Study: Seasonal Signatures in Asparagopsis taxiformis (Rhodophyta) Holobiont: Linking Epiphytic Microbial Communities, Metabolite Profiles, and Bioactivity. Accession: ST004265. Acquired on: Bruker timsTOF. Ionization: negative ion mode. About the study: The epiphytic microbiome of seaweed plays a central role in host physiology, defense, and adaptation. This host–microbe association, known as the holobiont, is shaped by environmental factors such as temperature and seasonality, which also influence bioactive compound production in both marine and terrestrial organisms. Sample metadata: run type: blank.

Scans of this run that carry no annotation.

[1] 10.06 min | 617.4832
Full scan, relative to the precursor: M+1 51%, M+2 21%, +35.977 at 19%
126.906	99
363.185	999
364.188	236
531.369	254
532.376	174
601.452	402
602.451	397
603.446	112
617.478	148

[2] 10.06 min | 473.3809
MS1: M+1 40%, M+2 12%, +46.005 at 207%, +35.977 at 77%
143.066	111
219.088	230
387.275	114
457.355	239
473.385	999

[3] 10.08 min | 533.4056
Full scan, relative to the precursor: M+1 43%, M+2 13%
126.905	115
312.290	54
457.357	63
473.384	999
474.389	476
475.390	97

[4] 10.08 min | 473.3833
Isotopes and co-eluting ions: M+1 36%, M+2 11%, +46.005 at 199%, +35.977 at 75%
107.141	113
219.087	120
387.274	183
473.384	999

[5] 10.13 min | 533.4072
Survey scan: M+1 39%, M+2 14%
126.905	71
473.385	999
474.388	381
475.384	110

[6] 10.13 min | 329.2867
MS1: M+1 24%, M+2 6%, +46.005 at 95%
283.265	58
311.280	72
312.276	31
313.259	75
314.260	30
329.288	999

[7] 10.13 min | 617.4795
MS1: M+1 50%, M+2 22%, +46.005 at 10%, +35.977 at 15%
283.264	161
363.183	990
531.368	676
532.372	387
601.453	999
602.455	463
603.454	219
617.471	317

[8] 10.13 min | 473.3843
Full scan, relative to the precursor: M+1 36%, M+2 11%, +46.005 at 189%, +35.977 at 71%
473.384	999
473.421	89

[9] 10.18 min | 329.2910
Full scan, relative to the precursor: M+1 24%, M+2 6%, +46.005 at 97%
283.264	105
311.279	63
312.281	43
313.256	98
314.261	28
329.288	999

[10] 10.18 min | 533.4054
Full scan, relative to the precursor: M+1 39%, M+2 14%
126.904	43
457.352	33
473.385	999
474.388	418
475.393	69

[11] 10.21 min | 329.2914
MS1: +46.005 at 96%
221.159	25
283.264	45
311.278	48
313.259	127
329.289	999

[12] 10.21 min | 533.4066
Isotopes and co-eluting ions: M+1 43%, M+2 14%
126.906	32
473.385	999
474.389	330
475.383	121

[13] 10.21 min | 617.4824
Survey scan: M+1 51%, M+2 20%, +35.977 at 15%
363.185	999
364.192	218
531.373	944
532.374	373
533.376	134
601.448	600
602.455	355
617.480	146

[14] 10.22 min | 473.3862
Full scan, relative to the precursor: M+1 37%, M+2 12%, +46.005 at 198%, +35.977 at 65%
387.274	111
473.386	999

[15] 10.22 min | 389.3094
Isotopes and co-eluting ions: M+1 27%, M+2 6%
329.289	999

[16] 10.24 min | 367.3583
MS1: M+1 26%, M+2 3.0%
306.200	51
367.359	999

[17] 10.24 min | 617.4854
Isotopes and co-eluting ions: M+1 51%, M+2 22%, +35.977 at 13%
283.267	167
363.183	665
364.185	287
365.193	154
531.373	999
532.375	438
601.451	705
602.462	271
603.457	150
617.480	494

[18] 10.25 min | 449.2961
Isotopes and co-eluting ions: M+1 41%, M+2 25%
161.101	99
363.186	999
364.185	331
365.170	123
405.281	145
433.262	621
434.263	114
435.264	145

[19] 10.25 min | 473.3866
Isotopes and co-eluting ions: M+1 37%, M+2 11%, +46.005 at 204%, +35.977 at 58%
219.085	137
387.268	132
458.349	152
458.361	106
459.352	140
473.386	999

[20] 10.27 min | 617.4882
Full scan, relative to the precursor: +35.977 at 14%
363.185	966
364.188	176
365.177	153
531.370	999
532.371	229
601.431	226
601.452	727
602.450	209
617.487	398

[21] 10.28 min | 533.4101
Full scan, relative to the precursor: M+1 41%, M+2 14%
126.904	46
473.385	999
474.389	323
475.384	72

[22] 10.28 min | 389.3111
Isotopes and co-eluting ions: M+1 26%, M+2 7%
329.290	999

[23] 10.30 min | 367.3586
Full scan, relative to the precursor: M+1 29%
306.200	25
367.358	999

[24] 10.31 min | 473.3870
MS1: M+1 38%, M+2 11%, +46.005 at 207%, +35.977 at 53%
387.275	162
473.384	999

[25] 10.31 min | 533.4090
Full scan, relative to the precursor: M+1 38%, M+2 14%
126.906	50
473.385	999
474.388	329
475.383	103

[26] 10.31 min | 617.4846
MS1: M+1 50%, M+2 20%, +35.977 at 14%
126.904	150
283.264	102
286.169	97
363.184	999
364.189	107
531.373	719
532.371	169
601.454	413
602.452	225
617.481	361

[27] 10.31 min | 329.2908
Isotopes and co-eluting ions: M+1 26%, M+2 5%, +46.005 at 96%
283.262	65
295.246	17
311.279	97
312.279	20
313.258	57
314.257	19
329.289	999

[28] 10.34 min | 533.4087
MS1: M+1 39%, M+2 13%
126.905	126
219.089	40
473.385	999
474.389	468
475.389	122

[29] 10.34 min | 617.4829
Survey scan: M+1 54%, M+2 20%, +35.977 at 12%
283.259	128
283.270	140
363.186	999
364.186	434
531.339	128
531.373	960
532.372	281
533.373	137
601.452	932
602.454	335
617.480	559

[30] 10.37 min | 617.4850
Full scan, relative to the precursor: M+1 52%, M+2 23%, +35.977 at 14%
283.264	160
363.185	999
364.186	409
531.375	911
532.376	171
533.375	280
601.449	779
602.423	129
602.457	355
603.454	140
617.478	298

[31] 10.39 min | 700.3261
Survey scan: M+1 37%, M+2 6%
126.906	62
312.293	168
313.293	123
367.358	558
368.361	378
476.278	70
497.285	83
565.946	75
641.574	999
642.576	283
698.624	54

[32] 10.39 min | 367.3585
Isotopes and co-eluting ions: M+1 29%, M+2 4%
356.085	21
367.358	999

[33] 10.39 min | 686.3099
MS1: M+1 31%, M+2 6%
312.287	268
641.571	999
642.576	549

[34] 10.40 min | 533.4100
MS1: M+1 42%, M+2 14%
219.089	49
473.387	999
474.388	309
475.388	52

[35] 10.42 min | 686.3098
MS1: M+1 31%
312.289	268
426.282	184
641.576	999
642.567	142
642.581	153

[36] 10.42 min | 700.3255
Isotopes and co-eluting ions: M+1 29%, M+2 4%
312.290	489
313.299	49
367.359	303
368.362	335
370.371	47
456.272	85
476.273	67
496.288	122
516.288	80
517.276	48
641.572	999
642.578	188
698.631	47

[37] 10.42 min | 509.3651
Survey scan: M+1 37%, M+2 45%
126.905	450
363.185	999
364.194	362
433.264	431

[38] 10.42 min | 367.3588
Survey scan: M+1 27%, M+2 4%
306.200	18
367.358	999

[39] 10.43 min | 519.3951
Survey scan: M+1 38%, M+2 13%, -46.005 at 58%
126.904	66
159.105	68
473.342	73
473.386	999
474.392	467
474.413	70
475.385	66

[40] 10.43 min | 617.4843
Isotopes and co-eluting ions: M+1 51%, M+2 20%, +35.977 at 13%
141.016	95
363.184	739
364.177	116
364.189	121
365.187	160
531.375	999
532.376	315
533.372	101
601.452	736
602.454	300
603.444	292
617.478	343

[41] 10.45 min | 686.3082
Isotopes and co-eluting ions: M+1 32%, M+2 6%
312.293	759
496.282	261
641.570	999
642.575	711

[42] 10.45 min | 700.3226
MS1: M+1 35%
126.905	47
227.204	50
312.290	543
313.293	109
367.358	171
368.362	273
369.364	75
476.279	91
496.286	62
516.289	77
517.289	51
560.281	53
641.573	999
642.576	294

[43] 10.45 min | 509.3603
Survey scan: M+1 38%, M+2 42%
509.262	999

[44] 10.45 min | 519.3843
473.386	999
474.387	370
475.378	45

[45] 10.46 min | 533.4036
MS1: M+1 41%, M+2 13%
473.385	999
474.386	386
475.387	95

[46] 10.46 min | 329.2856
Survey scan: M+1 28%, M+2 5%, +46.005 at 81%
152.861	15
163.042	15
283.262	17
311.265	19
311.282	48
313.256	104
314.255	28
329.289	999

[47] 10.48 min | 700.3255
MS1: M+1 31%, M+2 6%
284.996	58
312.293	434
313.299	160
367.357	290
368.361	216
456.266	104
476.278	82
477.279	48
496.277	119
540.272	52
641.572	999
642.576	292
698.629	69

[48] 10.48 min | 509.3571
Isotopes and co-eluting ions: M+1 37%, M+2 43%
508.522	999

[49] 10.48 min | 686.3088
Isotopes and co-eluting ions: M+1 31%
312.293	611
313.289	198
313.300	135
436.258	135
641.573	999
642.565	190
642.575	201

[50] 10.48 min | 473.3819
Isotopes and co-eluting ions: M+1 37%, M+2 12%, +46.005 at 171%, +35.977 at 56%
219.089	206
457.354	97
458.353	76
473.386	999

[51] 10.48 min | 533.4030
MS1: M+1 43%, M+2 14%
473.385	999
474.388	412
475.384	77

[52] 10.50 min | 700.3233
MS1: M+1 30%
126.906	65
285.001	63
312.290	410
313.297	95
367.357	195
368.362	111
374.289	67
476.277	62
496.271	57
516.276	46
516.293	111
641.573	999
642.574	284
698.645	48

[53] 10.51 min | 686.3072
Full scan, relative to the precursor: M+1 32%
312.293	298
641.572	999
642.563	173
642.585	262

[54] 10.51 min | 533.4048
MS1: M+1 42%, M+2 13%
473.386	999
474.388	462
475.382	102

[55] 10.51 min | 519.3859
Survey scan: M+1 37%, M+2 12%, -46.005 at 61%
473.384	999
474.386	225
475.384	97

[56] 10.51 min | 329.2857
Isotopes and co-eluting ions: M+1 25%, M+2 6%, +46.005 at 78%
207.199	12
236.105	19
283.267	28
311.264	15
311.279	46
313.256	73
329.288	999

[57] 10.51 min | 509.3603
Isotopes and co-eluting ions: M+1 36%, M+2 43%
363.184	733
433.261	999

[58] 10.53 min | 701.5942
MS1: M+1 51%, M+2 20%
312.276	56
312.290	356
313.295	156
368.358	63
476.281	50
497.284	58
516.292	73
540.275	50
641.526	42
641.573	999
642.548	113
642.577	663
643.546	79
643.589	70

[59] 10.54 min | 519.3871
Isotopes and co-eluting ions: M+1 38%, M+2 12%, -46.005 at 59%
161.101	68
219.090	115
473.385	999
474.385	443
475.393	130

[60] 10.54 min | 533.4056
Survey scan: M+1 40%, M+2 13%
126.904	32
473.385	999
474.386	404
475.385	67

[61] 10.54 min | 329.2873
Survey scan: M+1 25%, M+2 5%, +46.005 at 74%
283.265	45
284.271	17
311.277	82
313.256	67
314.261	23
329.288	999

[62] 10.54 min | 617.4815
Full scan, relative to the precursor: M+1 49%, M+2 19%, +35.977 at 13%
363.183	662
364.181	266
531.372	996
532.376	255
601.450	999
602.450	463
603.446	192
617.484	375

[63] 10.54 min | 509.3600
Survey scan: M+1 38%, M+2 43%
363.185	999

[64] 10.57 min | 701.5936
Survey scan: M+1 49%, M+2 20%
255.234	38
312.289	194
313.296	125
476.275	49
477.284	48
641.575	999
642.574	588
643.577	201
654.643	51

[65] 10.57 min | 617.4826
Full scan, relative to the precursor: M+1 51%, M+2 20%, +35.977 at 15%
126.905	99
363.185	999
364.182	126
531.375	303
532.377	445
601.452	554
602.448	352
603.445	105
617.483	186

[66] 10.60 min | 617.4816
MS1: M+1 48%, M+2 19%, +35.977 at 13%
143.106	80
363.186	740
364.188	230
365.186	70
531.373	999
532.376	417
533.373	162
601.453	481
602.453	369
603.446	143
617.478	223

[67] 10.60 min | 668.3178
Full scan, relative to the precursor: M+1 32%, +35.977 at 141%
533.354	628
620.483	999

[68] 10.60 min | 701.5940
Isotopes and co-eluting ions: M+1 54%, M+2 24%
227.200	43
255.231	44
312.293	168
457.272	43
496.286	50
641.492	45
641.541	105
641.572	999
642.578	342
643.571	78
643.587	68
643.624	46

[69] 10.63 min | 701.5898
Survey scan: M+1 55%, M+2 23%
225.186	32
255.230	51
312.290	134
641.573	999
642.577	495
643.574	104
656.616	32

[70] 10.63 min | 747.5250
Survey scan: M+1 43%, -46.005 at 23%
126.904	716
227.202	567
228.205	201
235.083	204
255.233	999
374.290	165
463.292	287
747.532	129

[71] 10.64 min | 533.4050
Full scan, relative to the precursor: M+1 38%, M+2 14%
473.386	999
474.388	409
475.388	83

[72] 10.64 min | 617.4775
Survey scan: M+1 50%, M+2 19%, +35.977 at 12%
126.905	117
363.185	999
364.186	339
365.180	137
531.371	873
532.370	298
533.375	96
601.454	759
602.453	486
617.485	463

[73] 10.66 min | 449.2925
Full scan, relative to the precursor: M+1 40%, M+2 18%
363.184	999
364.185	213
365.185	163
433.244	148
433.263	673
434.269	266
435.266	135

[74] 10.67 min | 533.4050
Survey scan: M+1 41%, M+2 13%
219.087	37
473.385	999
474.387	396
475.388	63
